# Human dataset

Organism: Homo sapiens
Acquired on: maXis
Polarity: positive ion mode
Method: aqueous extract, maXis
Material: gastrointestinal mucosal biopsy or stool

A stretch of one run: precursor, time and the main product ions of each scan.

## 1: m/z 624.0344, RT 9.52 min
> 477.9882=7
> 540.0041=18
> 558.0146=6
> 622.0283=100

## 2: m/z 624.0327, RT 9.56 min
> 477.9889=7
> 540.0045=15
> 558.0144=6
> 622.0295=100

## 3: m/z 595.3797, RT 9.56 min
> 134.0746=9
> 139.1085=12
> 141.9716=9
> 170.0401=11
> 222.0152=9
> 272.1620=9
> 274.9070=10
> 288.0760=11
> 337.2171=9
> 357.8387=9
> 372.2584=9
> 383.0938=10
> 388.9519=12
> 407.1378=13
> 416.1026=10
> 416.9789=10
> 430.6586=9
> 463.0114=10
> 470.4362=10
> 489.0960=10
> 586.4037=11
> 595.3786=100

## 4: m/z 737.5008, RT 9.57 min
> 134.0907=8
> 179.0336=8
> 200.1437=7
> 203.1017=7
> 211.1428=9
> 219.1251=8
> 227.1267=7
> 243.8987=8
> 277.1155=8
> 278.6969=8
> 300.1636=8
> 324.1600=7
> 411.2512=8
> 417.8643=7
> 507.3574=7
> 556.4661=8
> 623.7654=10
> 636.3737=7
> 641.3224=8
> 700.3286=8
> 708.0721=8
> 737.5015=100

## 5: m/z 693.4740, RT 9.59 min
> 103.0564=6
> 110.0772=7
> 177.1132=5
> 217.1349=6
> 237.1109=5
> 248.1044=6
> 312.0465=5
> 321.2570=6
> 325.1772=6
> 339.1677=5
> 359.0693=6
> 513.5144=6
> 522.9581=6
> 625.6832=7
> 631.8438=5
> 634.9905=6
> 641.3979=6
> 643.6250=5
> 650.2481=6
> 670.7120=6
> 690.2850=6
> 693.4744=100

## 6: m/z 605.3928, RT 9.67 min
> 133.1035=7
> 149.0145=6
> 159.9963=6
> 197.9472=7
> 297.2298=6
> 300.8493=7
> 301.1297=23
> 302.1326=9
> 303.1378=7
> 325.1986=12
> 327.2120=47
> 327.2841=7
> 328.2267=16
> 329.2203=10
> 406.1731=7
> 407.7932=7
> 444.5344=7
> 472.3868=9
> 472.4991=7
> 518.3759=6
> 547.2885=6
> 605.3947=100

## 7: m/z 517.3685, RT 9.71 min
> 141.0282=6
> 149.0278=6
> 174.9875=5
> 184.8923=6
> 193.8860=6
> 203.8986=5
> 217.1553=5
> 233.1880=15
> 246.9349=6
> 255.9078=5
> 262.9383=7
> 265.1541=6
> 294.9178=6
> 310.9030=5
> 339.0287=5
> 341.2411=7
> 348.7117=6
> 371.8081=6
> 402.7380=5
> 406.0918=6
> 425.7434=5
> 517.3696=100

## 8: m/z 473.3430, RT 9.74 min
> 113.9650=5
> 115.9658=13
> 129.9967=6
> 149.9657=5
> 155.9925=5
> 167.9447=5
> 181.0502=6
> 186.9468=5
> 193.0483=5
> 195.0697=5
> 195.9226=5
> 208.9535=5
> 213.9334=8
> 230.9565=5
> 253.9529=7
> 262.9402=8
> 270.1590=5
> 297.0634=8
> 339.2229=7
> 378.8574=5
> 383.7675=6
> 473.3426=100

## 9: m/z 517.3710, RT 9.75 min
> 92.0510=7
> 118.0886=9
> 131.0287=7
> 152.0590=7
> 160.1245=9
> 192.8992=6
> 227.0071=6
> 233.1948=16
> 237.1478=7
> 267.9744=6
> 297.0211=8
> 314.0092=7
> 315.1903=10
> 318.8108=7
> 321.2430=6
> 359.2580=7
> 361.8624=7
> 373.2220=6
> 404.3554=7
> 421.0197=8
> 498.5936=8
> 517.3657=100

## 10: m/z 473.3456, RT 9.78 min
> 117.9619=9
> 144.0779=8
> 152.0559=10
> 158.9922=8
> 159.1216=8
> 171.0314=8
> 183.0739=10
> 195.9230=7
> 199.0320=10
> 213.9301=13
> 217.9207=9
> 231.9333=9
> 235.0527=8
> 238.9205=7
> 303.2922=11
> 321.2039=8
> 351.1172=8
> 356.1303=7
> 371.1054=8
> 387.1473=9
> 442.8261=8
> 473.3440=100

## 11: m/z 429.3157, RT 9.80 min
> 121.0620=7
> 124.0790=8
> 133.9290=11
> 135.1170=8
> 158.9946=8
> 197.9928=11
> 202.0211=13
> 251.9832=9
> 259.1135=7
> 291.1073=8
> 306.8123=8
> 311.2944=10
> 321.2165=9
> 324.3236=8
> 329.3090=9
> 339.1533=9
> 339.2302=11
> 340.2280=12
> 357.2275=9
> 366.9659=9
> 398.8303=7
> 429.3182=100

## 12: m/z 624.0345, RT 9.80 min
> 393.9686=5
> 477.9867=7
> 540.0052=16
> 558.0139=5
> 622.0291=100

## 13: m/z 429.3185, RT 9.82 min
> 93.0683=10
> 116.9766=11
> 135.1216=12
> 148.9790=12
> 163.0123=10
> 164.9800=11
> 173.1294=10
> 180.0272=11
> 188.0136=11
> 215.0514=14
> 228.0444=10
> 236.1203=13
> 240.2649=12
> 276.9576=14
> 289.0757=11
> 311.2908=14
> 321.2089=13
> 324.3239=10
> 329.7964=11
> 344.2201=10
> 354.2079=12
> 429.3163=100

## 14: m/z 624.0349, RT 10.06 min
> 393.9686=4
> 477.9890=5
> 540.0054=14
> 558.0165=6
> 622.0294=100

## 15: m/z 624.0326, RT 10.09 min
> 477.9888=6
> 540.0044=14
> 558.0159=5
> 622.0285=100

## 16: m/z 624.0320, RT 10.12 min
> 455.9866=4
> 477.9871=5
> 540.0051=12
> 558.0164=5
> 622.0292=100

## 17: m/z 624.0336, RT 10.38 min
> 477.9880=7
> 540.0046=14
> 622.0285=100

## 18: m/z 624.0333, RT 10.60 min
> 393.9701=4
> 475.9932=5
> 477.9889=7
> 540.0039=14
> 558.0161=4
> 622.0293=100

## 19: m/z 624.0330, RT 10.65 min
> 393.9713=4
> 455.9872=5
> 477.9868=7
> 540.0051=15
> 558.0147=5
> 622.0292=100

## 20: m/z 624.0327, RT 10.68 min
> 475.9937=5
> 477.9882=8
> 540.0059=14
> 558.0142=6
> 622.0295=100

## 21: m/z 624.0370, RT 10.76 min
> 393.9702=6
> 477.9877=6
> 540.0046=18
> 558.0161=5
> 622.0290=100

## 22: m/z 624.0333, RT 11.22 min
> 477.9875=7
> 540.0052=16
> 558.0147=6
> 622.0298=100

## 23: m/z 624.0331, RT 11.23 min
> 393.9696=5
> 455.9852=4
> 475.9917=5
> 477.9886=6
> 540.0067=14
> 558.0192=4
> 622.0289=100

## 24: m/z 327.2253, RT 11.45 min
> 111.0439=13
> 117.9600=14
> 121.0608=13
> 123.1187=13
> 144.9965=16
> 149.1377=13
> 150.0299=14
> 172.1107=14
> 173.9645=12
> 191.0174=13
> 192.1058=13
> 194.8707=14
> 215.8861=29
> 217.8785=21
> 219.8770=13
> 220.8626=15
> 230.8963=14
> 243.1675=13
> 279.8970=14
> 305.1057=13
> 325.2027=14
> 327.2248=100

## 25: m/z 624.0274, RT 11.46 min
> 477.9859=7
> 540.0013=12
> 558.0116=6
> 622.0237=100

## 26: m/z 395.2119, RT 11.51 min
> 126.9663=29
> 130.9988=45
> 142.9952=46
> 147.0080=34
> 153.0155=36
> 156.9753=31
> 158.9913=63
> 170.9915=65
> 173.0060=84
> 174.9863=100
> 176.9812=41
> 176.9982=34
> 181.0466=29
> 184.9804=54
> 185.0069=70
> 187.0040=36
> 189.0016=50
> 198.9979=40
> 199.0210=40
> 203.0172=31
> 313.1599=46
> 331.1709=43

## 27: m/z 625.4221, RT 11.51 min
> 351.9512=4
> 393.9618=4
> 455.9771=5
> 457.9733=5
> 477.9818=12
> 539.9943=18
> 558.0051=6
> 622.0168=100
> 623.0208=41

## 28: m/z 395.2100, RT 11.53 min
> 116.9679=65
> 116.9812=36
> 126.9639=39
> 130.9980=52
> 156.9725=42
> 157.0096=37
> 158.9905=67
> 160.9857=48
> 167.0322=38
> 170.9904=72
> 172.9865=57
> 173.0051=97
> 174.9864=100
> 176.9840=56
> 181.0478=39
> 184.9789=96
> 185.0036=58
> 186.9755=33
> 188.9991=72
> 198.9977=42
> 313.1593=79
> 331.1669=51

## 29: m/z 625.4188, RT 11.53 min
> 393.9561=8
> 413.9655=4
> 415.9571=5
> 455.9756=4
> 475.9789=6
> 477.9737=5
> 539.9912=18
> 540.9935=8
> 558.0023=6
> 622.0128=100
> 623.0162=49

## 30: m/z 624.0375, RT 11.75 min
> 477.9931=6
> 540.0107=15
> 558.0210=5
> 622.0356=100

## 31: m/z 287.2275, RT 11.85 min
> 105.0675=21
> 115.9617=21
> 120.0892=30
> 131.0793=28
> 133.0990=24
> 145.0978=17
> 151.1048=21
> 159.1118=20
> 161.0890=20
> 175.1391=18
> 189.8548=20
> 194.8624=24
> 199.1422=18
> 201.1570=18
> 213.1535=38
> 215.8861=24
> 217.8814=17
> 227.1714=30
> 228.8896=24
> 233.8902=22
> 238.8684=19
> 287.2263=100

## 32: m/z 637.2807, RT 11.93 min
> 105.0763=7
> 239.0420=11
> 295.0945=10
> 301.1214=9
> 310.1436=7
> 327.2155=10
> 328.2720=8
> 337.0103=51
> 351.1980=8
> 356.8941=7
> 369.1911=7
> 393.0727=44
> 449.1357=8
> 469.0966=14
> 470.1190=10
> 525.1611=56
> 525.2335=8
> 526.1641=25
> 581.2155=100
> 582.2254=44
> 583.2330=17
> 637.2822=40

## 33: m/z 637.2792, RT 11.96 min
> 141.0623=6
> 147.1132=15
> 163.0075=7
> 227.0347=6
> 231.0607=6
> 236.8750=5
> 239.0375=10
> 240.0411=5
> 305.2387=5
> 337.0078=54
> 338.0138=9
> 393.0688=55
> 394.0743=9
> 469.0970=16
> 525.1577=68
> 526.1660=25
> 581.2202=100
> 581.2866=5
> 581.3409=6
> 582.2219=38
> 583.2291=9
> 637.2792=28

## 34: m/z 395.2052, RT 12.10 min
> 115.9583=33
> 126.9658=56
> 130.9962=43
> 139.9962=29
> 140.9829=27
> 155.0101=28
> 158.9872=43
> 169.0326=28
> 173.0048=71
> 174.9837=100
> 176.9779=25
> 184.9794=51
> 185.0025=30
> 188.9993=48
> 190.9924=25
> 199.0153=29
> 203.0139=34
> 215.0264=26
> 225.0345=43
> 313.1565=28
> 331.1656=25
> 369.1825=28

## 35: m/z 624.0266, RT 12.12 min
> 393.9659=4
> 475.9875=5
> 477.9851=6
> 539.9996=16
> 558.0110=7
> 622.0219=100
> 624.0256=5

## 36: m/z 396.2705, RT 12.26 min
> 111.0828=39
> 115.9659=49
> 116.9896=19
> 131.0018=24
> 140.9962=22
> 155.0401=25
> 158.9979=27
> 165.0206=18
> 170.9990=29
> 172.9918=22
> 173.0119=21
> 174.9932=23
> 186.9826=21
> 189.0091=49
> 193.0216=17
> 229.1596=100
> 230.1656=20
> 244.1842=18
> 251.0850=18
> 283.1369=21
> 379.2670=44
> 381.2413=21

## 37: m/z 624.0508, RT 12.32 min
> 393.9801=4
> 478.0025=9
> 540.0192=17
> 558.0335=6
> 622.0469=100

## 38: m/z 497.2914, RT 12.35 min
> 97.0200=10
> 115.9670=14
> 163.1639=11
> 169.0199=11
> 179.1875=9
> 205.0211=9
> 208.9246=10
> 217.0264=10
> 272.9467=10
> 292.9458=10
> 308.1207=8
> 317.9857=12
> 323.9757=12
> 344.0044=9
> 374.7234=9
> 385.2043=10
> 395.7427=11
> 439.8436=10
> 441.2238=55
> 442.2298=13
> 494.7881=10
> 497.2903=100

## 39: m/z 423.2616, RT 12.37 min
> 126.9722=24
> 145.0186=26
> 152.9987=26
> 153.0244=27
> 157.0219=26
> 158.9993=65
> 167.0409=27
> 170.9988=65
> 173.0152=52
> 174.9956=100
> 176.9907=40
> 177.0077=29
> 181.0545=25
> 184.9903=39
> 185.0164=51
> 189.0104=58
> 191.0052=28
> 195.0749=35
> 199.0056=34
> 199.0276=44
> 341.2065=33
> 359.2178=43

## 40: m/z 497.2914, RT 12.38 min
> 115.9694=13
> 121.1070=11
> 156.9729=11
> 200.9576=15
> 235.1599=11
> 239.1147=11
> 242.9133=13
> 264.9299=12
> 274.9514=11
> 312.1751=11
> 333.0046=11
> 355.0421=12
> 365.1890=14
> 367.8300=15
> 369.1808=12
> 385.0374=11
> 385.1622=15
> 387.8273=11
> 397.1961=12
> 441.2216=21
> 442.2274=15
> 497.2932=100

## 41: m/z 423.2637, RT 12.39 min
> 140.0040=31
> 141.0247=28
> 153.0252=31
> 158.9984=84
> 167.0416=32
> 170.9991=100
> 173.0163=61
> 174.9958=86
> 176.9899=43
> 177.0094=45
> 181.0554=29
> 184.9898=47
> 185.0137=67
> 186.9873=47
> 187.0328=31
> 189.0105=90
> 195.0693=43
> 199.0043=28
> 199.0302=31
> 203.0267=36
> 341.2061=53
> 359.2188=53

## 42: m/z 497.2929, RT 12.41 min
> 104.1116=16
> 115.9684=18
> 125.0034=12
> 126.9870=13
> 136.9178=12
> 160.0438=17
> 165.0205=12
> 185.0872=14
> 187.9840=12
> 194.9729=12
> 199.9023=12
> 210.8953=12
> 230.1485=12
> 240.9221=14
> 242.9759=16
> 266.9491=12
> 303.9456=12
> 325.0046=14
> 331.9649=14
> 367.8078=14
> 441.2342=58
> 497.2914=100

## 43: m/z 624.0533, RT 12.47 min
> 478.0023=7
> 540.0229=14
> 558.0319=7
> 622.0485=100

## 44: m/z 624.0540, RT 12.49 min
> 456.0003=4
> 476.0093=5
> 478.0029=8
> 540.0237=17
> 558.0351=9
> 622.0494=100

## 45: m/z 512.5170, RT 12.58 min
> 99.0477=11
> 124.0853=11
> 176.8441=11
> 212.9532=11
> 228.2444=10
> 251.0394=11
> 256.2715=41
> 257.2741=32
> 274.2786=20
> 283.2721=26
> 285.9337=12
> 301.1476=11
> 303.1552=13
> 311.3080=15
> 311.9024=12
> 312.2993=12
> 313.3083=11
> 327.7957=12
> 343.7116=11
> 359.1943=11
> 455.2451=10
> 512.5233=100

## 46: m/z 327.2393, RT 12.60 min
> 93.0772=15
> 109.9663=13
> 126.9722=15
> 135.1227=13
> 137.0485=13
> 153.1249=24
> 202.8757=15
> 215.2278=14
> 215.8969=29
> 222.8677=20
> 230.8779=30
> 233.9078=17
> 235.9004=17
> 238.8811=24
> 243.8917=18
> 245.8854=31
> 251.9286=14
> 256.2672=23
> 264.8977=14
> 285.2857=23
> 303.1430=14
> 327.2403=100

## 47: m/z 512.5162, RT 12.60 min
> 109.0262=19
> 127.1509=19
> 170.0123=19
> 195.0873=20
> 207.1084=22
> 228.2365=32
> 256.2705=100
> 257.2786=19
> 274.2714=22
> 283.2741=50
> 283.3182=25
> 284.2757=48
> 286.2788=20
> 291.1202=19
> 301.0114=19
> 302.0227=21
> 307.1204=29
> 311.3032=84
> 312.3101=44
> 399.3719=19
> 429.4120=20
> 512.5179=69

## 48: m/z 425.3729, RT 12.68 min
> 98.9630=23
> 116.9825=25
> 118.9819=32
> 131.0027=21
> 156.9836=25
> 158.9999=21
> 160.9975=19
> 167.0418=29
> 171.0017=21
> 173.0144=22
> 174.9980=26
> 184.9946=28
> 185.0185=33
> 187.0336=22
> 189.0107=37
> 199.0329=38
> 227.0641=20
> 273.1208=17
> 361.2203=25
> 377.2233=24
> 378.2264=18
> 425.3736=100

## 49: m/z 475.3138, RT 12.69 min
> 115.9748=10
> 140.0531=9
> 147.0811=11
> 148.9772=10
> 173.1242=10
> 183.0415=12
> 197.0726=10
> 251.0542=70
> 255.1523=10
> 267.1876=10
> 299.2060=10
> 307.1202=100
> 308.1300=24
> 318.8296=10
> 325.1413=9
> 329.9239=9
> 337.2938=9
> 363.1877=74
> 364.1861=12
> 374.7619=9
> 381.8487=11
> 473.3794=10

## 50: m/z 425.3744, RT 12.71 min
> 116.9896=15
> 118.9833=27
> 153.0269=24
> 156.9839=16
> 157.0190=26
> 159.0002=14
> 160.9978=15
> 171.0019=34
> 173.0174=31
> 174.9999=42
> 184.9936=19
> 185.0172=28
> 186.9904=17
> 187.0345=15
> 189.0097=42
> 191.0134=25
> 195.0739=25
> 199.0358=21
> 203.0265=20
> 341.2068=29
> 359.2233=21
> 425.3723=100

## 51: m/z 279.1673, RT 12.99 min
> 99.9419=12
> 109.1050=8
> 135.9708=8
> 137.0228=10
> 141.0684=9
> 148.9912=12
> 149.0271=100
> 156.0585=9
> 156.1007=9
> 169.1089=10
> 177.0981=8
> 177.1748=9
> 183.1350=9
> 192.8747=9
> 199.8638=9
> 199.8863=9
> 210.0278=10
> 213.9291=9
> 228.8813=9
> 231.2058=10
> 248.8680=9
> 264.2025=11

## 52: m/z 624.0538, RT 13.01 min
> 476.0056=4
> 478.0045=7
> 540.0220=16
> 558.0343=5
> 622.0498=100

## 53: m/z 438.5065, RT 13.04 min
> 107.0923=20
> 124.0455=17
> 133.9847=14
> 141.9952=14
> 143.0179=16
> 149.0257=88
> 162.9108=14
> 170.9981=14
> 171.0813=16
> 185.0141=14
> 185.8939=14
> 187.0339=25
> 191.0294=14
> 214.2574=14
> 219.1846=14
> 229.0788=16
> 238.8565=14
> 241.1569=14
> 266.1724=15
> 313.1611=14
> 332.8116=14
> 438.5098=100

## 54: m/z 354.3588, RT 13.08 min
> 91.0510=7
> 109.0931=8
> 115.9577=15
> 141.0042=9
> 149.0900=9
> 158.1468=8
> 159.1141=8
> 173.0488=8
> 209.0005=7
> 220.1336=8
> 257.0126=8
> 284.1120=10
> 284.2842=22
> 285.2910=8
> 286.2132=9
> 291.8872=9
> 292.7946=7
> 298.2378=11
> 309.1838=7
> 324.1485=8
> 349.1855=7
> 354.3578=100

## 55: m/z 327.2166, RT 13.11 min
> 100.9589=8
> 101.9619=9
> 114.0988=10
> 115.9609=15
> 125.0928=10
> 128.9571=9
> 153.1244=10
> 159.1040=8
> 163.1358=14
> 172.1113=8
> 189.1613=8
> 199.8807=17
> 210.8736=11
> 215.8814=8
> 219.2555=8
> 233.8967=18
> 256.8833=8
> 267.2589=9
> 269.2122=9
> 285.2658=10
> 325.2028=13
> 327.2155=100

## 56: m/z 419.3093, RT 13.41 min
> 93.0569=13
> 114.0816=13
> 121.0255=16
> 137.1343=11
> 149.0202=100
> 150.0240=16
> 165.1249=10
> 167.9929=12
> 177.1231=10
> 193.0611=10
> 199.0200=13
> 203.0129=11
> 219.2005=11
> 221.0419=14
> 232.1588=12
> 265.1523=12
> 335.1284=10
> 356.2658=10
> 364.2034=12
> 375.9811=12
> 404.3315=12
> 417.3641=14

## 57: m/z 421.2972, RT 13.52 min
> 149.0194=23
> 165.0073=6
> 167.0258=6
> 173.0384=7
> 178.9875=6
> 193.0828=6
> 214.1004=5
> 221.0518=6
> 247.0386=6
> 254.1814=6
> 283.1660=6
> 309.1743=16
> 310.1894=8
> 359.1978=9
> 365.2343=28
> 366.2413=18
> 377.1897=6
> 401.0938=5
> 403.3741=8
> 419.1956=10
> 419.2916=6
> 421.2944=100

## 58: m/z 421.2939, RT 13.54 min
> 128.9912=6
> 140.9856=6
> 149.0167=19
> 150.0200=11
> 158.9883=7
> 167.0285=6
> 174.9832=7
> 183.0392=6
> 191.1682=7
> 211.0952=6
> 213.0171=6
> 223.0811=6
> 235.9686=6
> 265.0802=6
> 309.1741=17
> 310.1764=8
> 335.1908=7
> 365.2357=63
> 366.2391=16
> 368.2299=6
> 417.6754=6
> 421.2931=100

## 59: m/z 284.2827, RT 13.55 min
> 98.9579=42
> 109.0955=28
> 115.9603=51
> 117.0672=30
> 117.9587=42
> 119.0784=57
> 171.0805=44
> 185.1265=29
> 192.8707=39
> 201.1590=44
> 210.8728=46
> 212.8721=33
> 214.1588=28
> 215.8769=49
> 220.8631=44
> 228.8917=31
> 229.8863=36
> 235.8862=33
> 238.8662=35
> 259.2070=27
> 282.2131=30
> 284.2853=100

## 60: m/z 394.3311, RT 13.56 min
> 106.0648=1
> 131.0014=2
> 133.0982=1
> 134.0917=13
> 135.0932=2
> 146.0119=1
> 149.0148=4
> 150.0188=2
> 158.9590=1
> 229.1566=1
> 236.1329=1
> 251.1532=3
> 275.1976=1
> 284.2890=1
> 292.3599=1
> 308.2378=2
> 314.1461=1
> 322.2420=15
> 323.2435=11
> 331.1687=2
> 389.0641=1
> 394.3318=100

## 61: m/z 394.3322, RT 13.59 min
> 134.0917=18
> 135.0948=2
> 250.1492=1
> 251.1544=2
> 322.2402=16
> 323.2448=8
> 324.2518=1
> 394.3318=100

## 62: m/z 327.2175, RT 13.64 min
> 115.1225=10
> 117.8448=9
> 121.0971=9
> 133.0959=8
> 145.0910=10
> 149.0150=8
> 165.1210=9
> 182.0937=8
> 207.9876=9
> 218.8735=8
> 220.1015=9
> 221.8566=8
> 222.8542=10
> 223.0662=8
> 233.8951=15
> 257.1469=10
> 261.8860=13
> 282.1057=12
> 282.2693=14
> 284.2817=9
> 325.2085=8
> 327.2199=100

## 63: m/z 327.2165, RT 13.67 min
> 98.9598=7
> 115.9552=7
> 125.0907=8
> 162.9024=9
> 171.1141=7
> 181.0837=7
> 196.1078=8
> 213.8722=8
> 215.8810=10
> 217.8774=8
> 227.1367=7
> 231.8503=7
> 232.8581=7
> 233.8811=7
> 233.9057=8
> 261.8883=7
> 265.1867=8
> 268.2706=7
> 283.0978=7
> 286.1360=7
> 325.2032=13
> 327.2158=100
